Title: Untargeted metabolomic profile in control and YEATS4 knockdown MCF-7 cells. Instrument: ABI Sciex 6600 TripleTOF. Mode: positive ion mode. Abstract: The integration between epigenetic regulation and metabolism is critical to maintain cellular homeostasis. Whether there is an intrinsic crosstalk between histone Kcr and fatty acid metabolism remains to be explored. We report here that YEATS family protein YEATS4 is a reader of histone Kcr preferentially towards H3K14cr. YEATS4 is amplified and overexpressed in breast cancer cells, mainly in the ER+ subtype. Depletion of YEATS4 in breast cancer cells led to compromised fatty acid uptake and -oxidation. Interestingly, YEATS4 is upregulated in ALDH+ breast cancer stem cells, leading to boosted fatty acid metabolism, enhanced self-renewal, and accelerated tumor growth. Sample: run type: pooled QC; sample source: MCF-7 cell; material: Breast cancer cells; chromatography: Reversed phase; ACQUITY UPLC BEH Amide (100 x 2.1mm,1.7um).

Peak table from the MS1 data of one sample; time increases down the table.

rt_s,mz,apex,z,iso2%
164,663.477,2.0e3,1,-
164,494.838,2.0e3,-,-
164,416.104,1.7e3,-,-
165,574.341,5.3e3,1,-
165,388.241,4.4e3,-,-
165,83.012,4.3e3,-,-
165,759.606,3.9e3,-,-
165,494.080,2.9e3,-,-
165,629.571,2.9e3,-,-
165,468.082,2.6e3,-,-
165,885.584,1.9e3,1,-
165,653.567,1.8e3,-,-
165,905.552,1.6e3,-,-
165,720.586,1.6e3,-,-
165,508.358,1.1e4,1,-
165,623.528,9.7e3,1,-
165,902.613,2.3e3,-,-
165,904.628,1.6e3,-,-
166,578.441,4.0e3,-,-
166,900.599,2.6e3,-,-
166,554.306,1.7e3,-,-
167,198.154,2.6e3,-,-
167,704.552,3.3e3,-,-
167,598.408,2.4e3,-,-
167,226.088,1.8e3,-,-
167,416.352,1.7e3,-,-
168,87.046,1.3e4,-,-
168,717.583,2.3e3,-,-
168,416.355,1.7e3,-,-
169,504.325,3.2e3,-,-
169,722.617,1.9e3,1,-
169,609.083,1.8e3,-,-
169,345.234,1.6e3,-,-
169,398.163,3.2e3,1,-
169,538.407,2.8e3,1,-
169,464.330,2.2e3,1,-
169,253.118,2.2e3,-,-
169,318.311,1.8e3,-,-
169,718.570,1.7e3,-,-
170,502.310,5.5e3,1,-
